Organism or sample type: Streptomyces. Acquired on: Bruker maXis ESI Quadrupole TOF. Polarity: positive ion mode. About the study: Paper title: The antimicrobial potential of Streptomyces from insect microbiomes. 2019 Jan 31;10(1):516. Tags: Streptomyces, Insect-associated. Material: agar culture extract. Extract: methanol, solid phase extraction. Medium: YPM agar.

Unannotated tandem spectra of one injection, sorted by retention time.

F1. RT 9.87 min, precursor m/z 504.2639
486.252;2541
487.254;828
488.253;311
504.262;9999

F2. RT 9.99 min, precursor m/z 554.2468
413.264;516
500.213;677
502.264;541
518.228;541
536.234;1556
537.234;685
554.245;9999

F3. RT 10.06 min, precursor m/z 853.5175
674.424;131
836.479;107
853.514;9999

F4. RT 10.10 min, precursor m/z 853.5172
401.217;153
836.477;153
853.514;9999

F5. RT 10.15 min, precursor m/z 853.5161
853.515;9999
853.720;386

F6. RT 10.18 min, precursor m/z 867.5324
865.517;1183
867.532;9999

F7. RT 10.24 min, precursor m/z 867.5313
865.520;529
867.529;9999

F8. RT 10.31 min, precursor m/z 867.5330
514.299;77
515.303;65
851.511;63
867.529;9999

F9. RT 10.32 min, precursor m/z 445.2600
337.253;1337
338.257;918
412.284;1755
424.731;1079
430.294;2593
431.297;1883
433.244;4638
433.741;2849
434.744;934
441.225;1208
442.251;9999
442.752;5361
443.252;2529
445.259;4411

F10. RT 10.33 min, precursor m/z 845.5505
198.186;873
225.124;873
226.181;3608
228.135;851
242.150;2269
341.218;982
352.199;1105
354.238;9999
355.240;1847
356.193;1098
370.208;3586
453.306;1200
467.320;3571
469.273;763

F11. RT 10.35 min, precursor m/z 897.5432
865.514;3423
866.517;2783
867.520;542
897.540;9999

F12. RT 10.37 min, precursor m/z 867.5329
401.216;56
514.300;51
617.362;51
688.434;115
865.514;127
867.530;9999

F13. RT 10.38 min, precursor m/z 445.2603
337.252;1056
355.261;998
413.287;1213
424.731;920
430.296;1213
431.299;1155
433.245;2915
433.739;2132
434.245;1155
442.250;9999
442.751;3991
443.251;1683
445.259;5107

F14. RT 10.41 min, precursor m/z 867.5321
849.519;82
865.513;230
867.528;9999

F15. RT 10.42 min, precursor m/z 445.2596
433.245;3342
433.742;2578
442.249;9999
442.752;6088
443.249;2719
445.258;6684

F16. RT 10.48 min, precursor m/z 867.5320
866.523;290
867.529;9999
867.708;247

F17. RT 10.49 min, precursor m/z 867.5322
200.953;358
226.950;296
865.510;248
867.529;9999

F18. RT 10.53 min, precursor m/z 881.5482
702.449;131
864.517;81
879.534;280
881.544;9999

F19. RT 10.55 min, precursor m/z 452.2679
321.258;1714
328.661;1643
339.269;1285
414.298;7499
415.302;2785
440.253;3452
440.744;1333
441.246;1857
449.256;9999
449.760;4809
450.259;1976
452.266;8022

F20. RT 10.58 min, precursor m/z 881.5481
863.538;62
879.530;109
881.545;9999

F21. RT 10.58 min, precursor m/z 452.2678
321.153;784
321.258;674
339.268;880
414.299;3755
415.228;798
415.302;1417
431.278;729
440.253;2049
440.750;1210
441.251;1004
449.257;9999
449.761;5073
450.262;1926
452.266;6865

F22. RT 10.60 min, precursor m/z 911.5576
879.528;3518
880.534;2074
881.538;575
882.535;278
893.545;147
911.556;9999

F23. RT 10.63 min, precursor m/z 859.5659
212.202;1947
214.155;1859
225.122;1650
226.179;1398
240.196;6118
242.150;5048
352.198;1661
353.181;1639
354.238;4521
368.253;9999
369.257;2959
370.208;5400
467.322;2695
481.337;3916

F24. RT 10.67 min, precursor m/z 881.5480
702.451;95
879.529;181
881.544;9999

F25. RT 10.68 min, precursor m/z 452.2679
339.269;1199
414.299;2373
440.252;2575
440.748;2066
449.259;9999
449.757;5380
450.263;1709
452.266;6298

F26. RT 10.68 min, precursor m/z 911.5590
226.953;299
879.531;3042
880.531;2519
881.537;638
882.556;264
893.545;506
911.556;9999

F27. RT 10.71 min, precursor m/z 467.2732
262.922;3010
335.124;3520
397.272;4184
439.734;4284
448.251;6430
448.749;5507
451.258;4746
467.270;9999

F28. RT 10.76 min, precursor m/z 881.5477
879.531;414
881.545;9999

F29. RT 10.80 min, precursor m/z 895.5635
200.953;79
528.314;87
716.470;111
893.546;198
895.561;9999

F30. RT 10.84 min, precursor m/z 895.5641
226.950;160
893.543;231
895.562;9999

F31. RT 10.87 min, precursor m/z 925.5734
893.545;3925
894.549;3037
895.552;969
907.562;340
922.010;2656
923.014;702
925.572;9999

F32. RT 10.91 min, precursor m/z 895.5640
456.263;85
716.467;81
893.545;210
895.561;9999

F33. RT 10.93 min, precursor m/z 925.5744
226.952;215
893.544;4877
894.547;2413
895.551;958
896.558;231
908.561;368
922.009;2883
923.012;360
924.012;301
925.572;9999

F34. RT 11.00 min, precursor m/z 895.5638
200.953;339
893.544;822
895.560;9999

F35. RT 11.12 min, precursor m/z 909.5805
907.561;366
909.577;9999

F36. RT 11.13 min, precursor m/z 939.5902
907.562;3776
908.566;1863
909.569;752
939.588;9999

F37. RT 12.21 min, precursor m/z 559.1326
207.033;589
208.034;312
209.029;350
223.064;678
267.000;757
267.999;378
268.998;297
281.051;620
282.053;443
283.048;448
355.069;474
356.070;639
357.068;647
559.130;9999

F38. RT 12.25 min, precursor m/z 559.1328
207.034;589
208.034;312
223.065;784
224.066;470
266.999;739
268.000;433
268.998;399
281.051;585
282.051;343
283.048;481
355.070;610
356.070;549
357.068;574
559.130;9999

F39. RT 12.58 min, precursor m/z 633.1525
207.034;328
223.065;502
266.999;630
268.000;285
268.997;247
281.051;573
282.052;233
283.050;215
341.017;302
342.018;206
355.070;848
356.070;553
357.068;555
633.150;9999

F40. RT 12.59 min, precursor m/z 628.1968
207.033;2085
223.064;3383
224.065;554
267.000;5375
268.000;1033
268.997;648
281.051;4321
282.052;840
285.010;636
341.018;2846
342.018;709
355.070;9999
356.070;2510
357.068;1620

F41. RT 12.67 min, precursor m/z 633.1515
207.033;795
223.065;611
266.999;951
267.998;654
268.998;345
281.052;962
282.052;396
283.049;459
341.019;555
343.015;459
355.069;1262
356.070;1387
357.067;1106
633.149;9999

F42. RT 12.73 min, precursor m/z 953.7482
200.953;696
237.079;444
267.037;409
297.298;801
716.627;496
953.746;9999

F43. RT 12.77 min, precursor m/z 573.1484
147.068;423
223.064;536
237.080;1625
238.081;693
266.999;752
268.000;428
268.998;496
281.051;1531
282.052;1003
283.049;823
355.070;547
356.070;596
357.068;558
573.146;9999

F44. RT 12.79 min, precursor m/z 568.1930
147.068;1262
207.034;3532
223.065;2978
237.080;9496
238.081;1839
267.000;5366
281.052;9999
282.051;1916
283.048;1902
299.061;1872
326.966;1452
341.018;1559
355.070;6601
356.070;2135

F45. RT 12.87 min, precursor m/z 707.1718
207.033;261
223.065;374
266.999;484
268.000;228
281.051;726
282.052;284
283.050;220
341.017;678
342.018;433
343.016;319
355.070;1061
356.071;739
357.068;586
707.169;9999

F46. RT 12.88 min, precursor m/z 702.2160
207.033;1826
223.064;2861
266.999;3757
268.000;746
281.051;4567
282.052;1012
341.018;5751
342.018;1361
343.016;799
355.070;9999
356.070;2634
357.068;1561
371.101;725
429.089;1172

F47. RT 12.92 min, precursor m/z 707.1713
207.033;372
223.064;459
266.999;660
267.999;288
281.051;699
282.052;353
283.049;276
341.017;782
342.018;489
343.016;351
355.069;1249
356.070;812
357.068;550
707.168;9999

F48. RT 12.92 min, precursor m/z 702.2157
147.068;779
207.033;1846
223.065;3076
266.999;4177
281.051;5122
282.052;1099
341.017;5732
342.018;1439
343.015;1352
355.070;9999
356.070;3266
357.068;1369
371.100;903
429.088;1374

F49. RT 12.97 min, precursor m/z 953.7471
158.967;375
193.054;267
200.954;281
226.952;604
297.296;305
953.746;9999

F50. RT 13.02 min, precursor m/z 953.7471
179.002;249
200.953;175
226.954;371
277.150;182
297.299;217
311.313;203
329.327;168
530.431;200
953.745;9999

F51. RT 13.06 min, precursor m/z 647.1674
237.080;1654
238.081;497
239.077;469
267.000;980
267.999;441
268.997;461
281.051;939
282.052;593
341.017;473
355.069;1645
356.070;1346
357.068;1033
358.066;526
647.164;9999

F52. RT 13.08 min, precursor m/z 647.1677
223.064;287
237.080;1223
238.081;409
266.999;821
267.999;470
268.997;320
281.051;657
282.052;362
283.049;315
341.017;410
355.069;1252
356.070;833
357.067;801
647.165;9999

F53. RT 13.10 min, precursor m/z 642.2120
207.033;1142
221.085;850
223.064;1479
237.080;6840
238.081;977
266.999;5034
268.000;990
281.051;4616
282.052;1066
341.018;2815
342.018;716
355.070;9999
356.071;2522
357.067;1676

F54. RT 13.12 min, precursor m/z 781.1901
207.033;251
223.065;387
266.999;568
281.051;996
282.052;367
283.050;220
341.018;875
342.018;460
343.015;348
355.070;1623
356.070;885
357.068;613
429.088;206
781.187;9999

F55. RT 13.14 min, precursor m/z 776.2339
147.068;755
207.033;1102
223.065;1991
266.999;2763
281.051;5034
282.052;998
341.018;4733
342.018;1231
343.016;687
355.070;9999
356.071;2492
357.068;1573
371.101;1123
429.088;1277

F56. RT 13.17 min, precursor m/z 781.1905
207.033;326
223.064;459
266.999;829
281.051;1212
282.051;453
283.049;307
341.018;939
342.018;535
343.016;427
355.070;2068
356.070;1100
357.068;735
429.088;327
781.187;9999

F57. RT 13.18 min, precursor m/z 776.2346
147.068;670
207.034;1088
223.064;2099
266.999;2993
281.051;5366
282.052;940
341.018;4819
342.018;1369
343.015;991
355.070;9999
356.070;2695
357.068;1385
371.101;1135
429.088;1420

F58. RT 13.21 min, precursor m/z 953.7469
158.967;133
193.017;138
200.954;172
226.951;315
297.297;265
329.323;125
338.118;135
381.392;125
445.336;177
529.428;156
546.868;156
715.618;146
953.744;9999

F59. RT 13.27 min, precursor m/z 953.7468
179.006;154
200.954;154
226.952;185
237.079;201
263.094;125
297.297;424
298.297;172
311.313;210
312.316;125
445.336;181
529.427;134
531.431;134
951.826;192
953.744;9999

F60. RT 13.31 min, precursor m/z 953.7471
179.002;162
200.953;228
226.952;368
237.079;165
297.297;181
298.299;151
311.312;154
431.280;159
432.291;140
529.427;195
530.428;214
548.435;137
949.827;162
953.744;9999
